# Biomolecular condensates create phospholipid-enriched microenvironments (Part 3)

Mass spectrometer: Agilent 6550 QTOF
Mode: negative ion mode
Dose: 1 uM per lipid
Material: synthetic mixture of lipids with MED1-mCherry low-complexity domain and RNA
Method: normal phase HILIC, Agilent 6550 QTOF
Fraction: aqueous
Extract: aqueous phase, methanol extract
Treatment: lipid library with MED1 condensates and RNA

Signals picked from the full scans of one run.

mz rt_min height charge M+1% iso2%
72.993 8.30 1.8e4 - - -
419.033 8.30 1.5e4 - - -
165.021 8.32 1.9e4 - - -
287.953 8.32 1.7e4 - - -
380.254 8.32 1.7e4 - - -
267.014 8.32 1.6e4 - - -
220.940 8.32 1.6e4 - - -
227.040 8.32 1.4e4 - - -
314.067 8.34 2.8e4 - - -
312.068 8.34 2.0e4 - - -
217.046 8.34 1.7e4 - - -
289.263 8.34 1.4e4 - - -
273.086 8.35 3.6e4 - - -
483.135 8.35 2.2e4 - - -
204.016 8.35 1.9e4 - - -
352.043 8.35 1.5e4 - - -
356.009 8.35 1.4e4 - - -
229.045 8.35 1.4e4 - - -
487.027 8.35 1.3e4 - - -
430.835 8.35 1.3e4 - - -
357.024 8.37 1.9e4 - - -
146.045 8.38 2.8e4 - - -
250.003 8.38 2.1e4 - - -
204.054 8.38 1.6e4 - - -
112.938 8.40 2.4e4 - - -
289.961 8.40 2.4e4 - - -
276.997 8.40 1.6e4 - - -
302.997 8.40 1.5e4 - - -
259.005 8.40 1.2e4 - - -
246.991 8.40 1.2e4 - - -
39.004 8.42 1.9e4 - - -
353.009 8.42 1.0e4 - - -
347.011 8.42 9.6e3 - - -
361.017 8.42 9.5e3 - - -
413.020 8.42 9.2e3 - - -
305.008 8.42 8.9e3 - - -
253.001 8.44 2.5e4 - - -
249.976 8.44 1.8e4 - - -
227.130 8.44 1.0e4 - - -
372.019 8.44 9.2e3 - - -
475.016 8.44 7.9e3 - - -
346.015 8.44 7.5e3 - - -
268.013 8.44 7.5e3 - - -
383.014 8.44 6.9e3 - - -
489.017 8.44 6.7e3 - - -
255.001 8.44 6.6e3 - - -
725.091 8.45 1.4e4 - - -
359.008 8.45 1.2e4 - - -
324.023 8.45 1.1e4 - - -
180.991 8.45 1.1e4 - - -
349.011 8.45 9.3e3 - - -
241.005 8.45 9.2e3 - - -
412.027 8.45 8.6e3 - - -
845.050 8.45 8.3e3 - - -
207.051 8.45 8.2e3 - - -
517.011 8.45 7.5e3 - - -
301.012 8.45 7.1e3 - - -
266.021 8.45 6.8e3 - - -
397.011 8.45 6.7e3 - - -
465.018 8.45 6.6e3 - - -
310.009 8.45 6.2e3 - - -
445.012 8.45 6.0e3 - - -
433.015 8.47 2.4e4 - - -
330.893 8.47 1.8e4 - - -
823.061 8.47 7.9e3 - - -
192.911 8.47 7.6e3 - - -
709.066 8.47 7.3e3 - - -
251.093 8.47 7.2e3 - - -
555.012 8.47 6.7e3 - - -
565.021 8.47 6.2e3 - - -
456.016 8.47 6.1e3 - - -
567.016 8.47 6.0e3 - - -
601.021 8.47 5.9e3 - - -
455.004 8.48 1.6e4 - - -
326.994 8.48 1.5e4 - - -
509.006 8.48 1.3e4 - - -
431.012 8.48 1.2e4 - - -
403.008 8.48 1.0e4 - - -
545.014 8.48 9.3e3 - - -
393.049 8.48 8.8e3 - - -
209.012 8.48 8.7e3 - - -
491.006 8.48 7.9e3 - - -
73.029 8.48 7.8e3 - - -
437.013 8.48 7.3e3 - - -
479.014 8.48 6.9e3 - - -
481.015 8.48 6.6e3 - - -
424.022 8.48 6.3e3 - - -
541.008 8.48 6.3e3 - - -
867.037 8.48 6.0e3 - - -
323.021 8.50 2.6e4 2 31 -
530.993 8.50 1.7e4 - - -
100.005 8.50 1.3e4 - - -
294.982 8.50 1.2e4 - - -
285.270 8.50 8.5e3 - - -
505.013 8.50 8.0e3 - - -
170.012 8.50 7.7e3 - - -
511.009 8.50 7.4e3 - - -
206.157 8.50 6.5e3 - - -
395.009 8.50 6.3e3 - - -
589.020 8.50 6.0e3 - - -
336.860 8.52 1.9e4 - - -
376.997 8.52 1.1e4 - - -
273.012 8.52 9.3e3 - - -
371.003 8.52 7.9e3 - - -
79.957 8.52 7.8e3 - - -
501.017 8.52 7.8e3 - - -
448.025 8.52 7.6e3 - - -
493.012 8.52 7.6e3 - - -
407.013 8.52 7.1e3 - - -
443.013 8.52 7.1e3 - - -
519.017 8.52 7.0e3 - - -
533.011 8.52 6.6e3 - - -
513.018 8.52 6.6e3 - - -
573.016 8.52 6.1e3 - - -
205.160 8.53 1.1e4 - - -
152.990 8.53 1.1e4 - - -
226.004 8.53 1.0e4 - - -
273.009 8.53 1.0e4 - - -
236.884 8.53 8.2e3 - - -
187.998 8.53 7.7e3 - - -
274.018 8.53 7.5e3 - - -
339.009 8.53 7.4e3 - - -
628.950 8.53 7.0e3 - - -
507.017 8.53 7.0e3 - - -
453.010 8.53 6.6e3 - - -
401.014 8.53 6.6e3 - - -
352.025 8.53 6.4e3 - - -
503.013 8.53 6.2e3 - - -
129.019 8.53 6.1e3 - - -
665.025 8.53 5.8e3 - - -
156.928 8.55 1.9e4 - - -
210.993 8.55 1.3e4 - - -
271.926 8.55 1.1e4 - - -
178.963 8.55 9.9e3 - - -
193.037 8.55 9.4e3 - - -
149.046 8.55 8.1e3 - - -
115.040 8.55 7.8e3 - - -
366.018 8.55 7.4e3 - - -
457.015 8.55 7.0e3 - - -
421.011 8.55 6.5e3 - - -
563.021 8.55 6.4e3 - - -
178.072 8.57 1.7e4 - - -
314.868 8.57 1.2e4 - - -
210.996 8.57 1.1e4 - - -
182.012 8.57 1.0e4 - - -
459.002 8.57 7.6e3 - - -
375.014 8.57 7.5e3 - - -
475.011 8.57 7.5e3 - - -
415.013 8.57 6.8e3 - - -
299.008 8.57 6.7e3 - - -
173.081 8.58 2.1e4 - - -
274.896 8.58 1.8e4 - - -
407.142 8.58 9.0e3 - - -
452.876 8.58 7.8e3 - - -
218.945 8.58 7.7e3 - - -
650.936 8.58 7.0e3 - - -
97.960 8.60 3.1e4 - - -
218.990 8.60 1.1e4 - - -
409.003 8.60 9.6e3 - - -
177.936 8.60 8.7e3 - - -
456.807 8.60 7.8e3 - - -
178.934 8.60 7.8e3 - - -
215.128 8.60 7.2e3 - - -
356.888 8.60 7.2e3 - - -
381.015 8.60 7.1e3 - - -
617.037 8.60 7.0e3 - - -
128.998 8.60 6.9e3 - - -
471.009 8.60 6.0e3 - - -
330.026 8.62 1.2e4 - - -
476.999 8.62 8.2e3 - - -
298.025 8.62 8.0e3 - - -
257.239 8.62 7.6e3 - - -
252.133 8.62 7.4e3 - - -
272.011 8.62 6.9e3 - - -
337.025 8.62 6.7e3 - - -
332.022 8.62 6.5e3 - - -
208.021 8.62 6.5e3 - - -
463.017 8.62 6.4e3 - - -
575.018 8.62 5.9e3 - - -
339.325 8.62 5.8e3 - - -
334.863 8.63 2.7e4 - - -
331.037 8.63 2.4e4 - - -
434.862 8.63 1.5e4 - - -
196.904 8.63 1.2e4 - - -
235.923 8.63 1.2e4 - - -
296.922 8.63 1.1e4 - - -
267.233 8.63 8.0e3 - - -
297.009 8.63 7.2e3 - - -
725.077 8.63 6.5e3 - - -
300.012 8.63 6.5e3 - - -
475.018 8.63 6.3e3 - - -
268.015 8.63 5.9e3 - - -
381.250 8.63 5.9e3 - - -
215.092 8.63 5.7e3 - - -
325.310 8.65 9.8e3 - - -
352.866 8.65 9.1e3 - - -
350.911 8.65 8.6e3 - - -
430.836 8.65 6.9e3 - - -
442.017 8.65 6.3e3 - - -
224.019 8.65 5.3e3 - - -
306.908 8.67 8.8e3 - - -
412.842 8.67 8.7e3 - - -
435.010 8.67 8.5e3 - - -
376.024 8.67 8.2e3 - - -
301.018 8.67 8.1e3 - - -
324.918 8.67 7.5e3 - - -
384.015 8.67 6.8e3 - - -
320.999 8.68 8.9e3 - - -
355.009 8.68 8.4e3 - - -
279.195 8.68 8.3e3 - - -
270.007 8.68 7.1e3 - - -
297.160 8.68 6.0e3 - - -
353.342 8.68 5.6e3 - - -
34.968 8.70 7.8e3 - - -
130.993 8.72 2.1e4 - - -
147.030 8.72 1.2e4 - - -
305.004 8.72 1.1e4 - - -
212.980 8.72 9.1e3 - - -
197.155 8.72 8.0e3 - - -
276.046 8.73 3.1e4 - - -
243.087 8.73 1.9e4 - - -
182.989 8.73 1.9e4 - - -
382.017 8.73 1.3e4 - - -
142.996 8.73 1.2e4 - - -
219.101 8.73 1.2e4 - - -
171.139 8.75 3.6e4 - - -
401.996 8.75 1.7e4 - - -
515.997 8.75 1.2e4 - - -
364.034 8.75 1.2e4 - - -
358.022 8.75 1.2e4 - - -
423.012 8.75 1.0e4 - - -
157.123 8.77 3.4e4 - - -
143.108 8.77 2.7e4 - - -
293.946 8.77 2.6e4 - - -
174.088 8.77 2.3e4 - - -
342.019 8.77 1.9e4 - - -
134.018 8.77 1.1e4 - - -
244.057 8.77 1.0e4 - - -
441.008 8.77 9.3e3 - - -
220.989 8.78 2.1e4 - - -
185.155 8.78 1.9e4 - - -
221.072 8.78 1.8e4 - - -
249.975 8.78 1.5e4 - - -
309.001 8.78 1.5e4 - - -
143.074 8.78 1.4e4 - - -
202.999 8.78 1.3e4 - - -
285.003 8.78 1.2e4 - - -
317.022 8.78 9.6e3 - - -
61.018 8.78 8.9e3 - - -
367.213 8.78 8.9e3 - - -
404.008 8.78 8.8e3 - - -
260.957 8.80 1.3e4 - - -
227.131 8.80 1.2e4 - - -
403.009 8.80 1.1e4 - - -
135.971 8.80 1.1e4 - - -
204.063 8.80 8.6e3 - - -
269.003 8.80 8.5e3 - - -
226.994 8.81 1.7e4 - - -
92.996 8.81 1.0e4 - - -
306.029 8.81 1.0e4 - - -
158.939 8.81 1.0e4 - - -
418.026 8.83 1.3e4 - - -
282.032 8.83 1.0e4 - - -
240.132 8.83 1.0e4 - - -
211.134 8.85 2.5e4 - - -
234.996 8.85 2.0e4 - - -
244.989 8.85 1.9e4 - - -
249.980 8.85 1.5e4 - - -
250.146 8.85 1.2e4 - - -
227.165 8.85 1.2e4 - - -
402.004 8.85 9.7e3 - - -
182.016 8.85 8.0e3 - - -
236.140 8.87 1.9e4 - - -
227.040 8.87 1.8e4 - - -
261.033 8.87 1.4e4 - - -
228.205 8.87 1.3e4 - - -
204.016 8.87 1.3e4 - - -
201.077 8.87 1.1e4 - - -
460.019 8.87 1.0e4 - - -
365.009 8.87 6.7e3 - - -
88.040 8.88 3.8e4 - - -
159.066 8.88 3.3e4 - - -
294.943 8.88 2.0e4 - - -
129.092 8.88 2.0e4 - - -
101.061 8.88 1.5e4 - - -
204.068 8.88 1.1e4 - - -
213.150 8.88 1.1e4 - - -
186.085 8.88 1.0e4 - - -
435.006 8.88 9.2e3 - - -
156.029 8.88 8.7e3 - - -
187.998 8.88 8.2e3 - - -
273.011 8.88 8.1e3 - - -
634.063 8.88 7.9e3 - - -
169.060 8.88 7.9e3 - - -
304.022 8.88 7.7e3 - - -
305.998 8.90 2.4e4 - - -
269.139 8.90 2.0e4 - - -
307.001 8.90 1.0e4 - - -
134.034 8.90 7.5e3 - - -
320.018 8.90 7.3e3 - - -
272.012 8.90 6.7e3 - - -
366.017 8.90 6.5e3 - - -
229.144 8.90 6.0e3 - - -
265.146 8.91 1.9e4 - - -
161.045 8.91 1.8e4 - - -
365.236 8.91 1.8e4 - - -
301.030 8.91 1.8e4 - - -
121.030 8.91 1.3e4 - - -
115.077 8.91 1.2e4 - - -
321.001 8.91 1.2e4 - - -
154.014 8.91 1.0e4 - - -
307.006 8.91 9.6e3 - - -
487.022 8.91 9.6e3 - - -
257.139 8.91 9.5e3 - - -
330.020 8.91 8.7e3 - - -
199.015 8.91 8.2e3 - - -
236.005 8.91 7.9e3 - - -
169.956 8.91 7.7e3 - - -
381.251 8.91 7.5e3 - - -
267.125 8.91 7.5e3 - - -
509.014 8.91 7.5e3 - - -
407.152 8.91 6.8e3 - - -
231.956 8.91 6.8e3 - - -
254.009 8.91 6.5e3 - - -
94.995 8.93 3.6e4 - - -
173.047 8.93 2.1e4 - - -
242.988 8.93 2.1e4 - - -
708.084 8.93 1.5e4 1 54 -
383.975 8.93 8.9e3 - - -
252.133 8.93 8.0e3 - - -
505.015 8.93 7.1e3 - - -
237.147 8.93 6.9e3 - - -
283.011 8.93 6.8e3 - - -
367.011 8.95 2.0e4 1 38 -
374.897 8.95 1.4e4 - - -
131.945 8.95 1.3e4 - - -
206.017 8.95 9.4e3 - - -
195.065 8.95 8.9e3 - - -
201.113 8.95 8.5e3 - - -
392.048 8.95 8.3e3 - - -
298.025 8.95 7.8e3 - - -
302.016 8.95 7.8e3 - - -
60.993 8.95 7.7e3 - - -
451.011 8.95 7.5e3 - - -
381.015 8.95 7.4e3 - - -
209.154 8.95 7.4e3 - - -
339.013 8.95 7.2e3 - - -
285.271 8.95 6.6e3 - - -
415.019 8.95 6.5e3 - - -
61.988 8.96 3.7e4 - - -
207.139 8.96 3.3e4 - - -
171.102 8.96 2.5e4 - - -
129.056 8.96 2.1e4 - - -
183.002 8.96 1.4e4 - - -
616.059 8.96 1.4e4 - - -
199.134 8.96 1.2e4 - - -
552.942 8.96 1.1e4 - - -
191.007 8.96 9.5e3 - - -
405.022 8.96 8.8e3 - - -
177.994 8.96 8.6e3 - - -
139.999 8.96 8.2e3 - - -
251.019 8.96 8.2e3 - - -
473.017 8.96 7.7e3 - - -
299.011 8.96 7.4e3 - - -
114.934 8.96 7.2e3 - - -
401.019 8.96 7.1e3 - - -
265.009 8.96 6.7e3 - - -
425.019 8.96 6.2e3 - - -
199.170 8.98 3.6e4 - - -
374.982 8.98 2.7e4 - - -
175.995 8.98 2.5e4 - - -
548.944 8.98 2.3e4 - - -
176.997 8.98 2.1e4 - - -
227.037 8.98 2.0e4 - - -
297.279 8.98 1.9e4 - - -
550.942 8.98 1.6e4 - - -
430.835 8.98 1.3e4 - - -
385.002 8.98 9.4e3 - - -
273.090 8.98 8.3e3 - - -
378.007 8.98 7.9e3 - - -
287.010 8.98 7.9e3 - - -
196.029 8.98 7.6e3 - - -
115.040 8.98 7.6e3 - - -
248.024 8.98 7.2e3 - - -
318.010 8.98 6.8e3 - - -
194.089 8.98 6.8e3 - - -
489.021 8.98 6.7e3 - - -
230.010 8.98 6.6e3 - - -
236.102 8.98 6.0e3 - - -
358.003 9.00 2.0e4 - - -
376.984 9.00 1.9e4 - - -
359.003 9.00 1.8e4 - - -
339.197 9.00 1.5e4 - - -
337.035 9.00 1.1e4 - - -
372.867 9.00 1.0e4 - - -
273.072 9.00 9.9e3 - - -
711.011 9.00 8.8e3 - - -
210.932 9.00 8.7e3 - - -
409.000 9.00 8.5e3 - - -
241.006 9.00 8.1e3 - - -
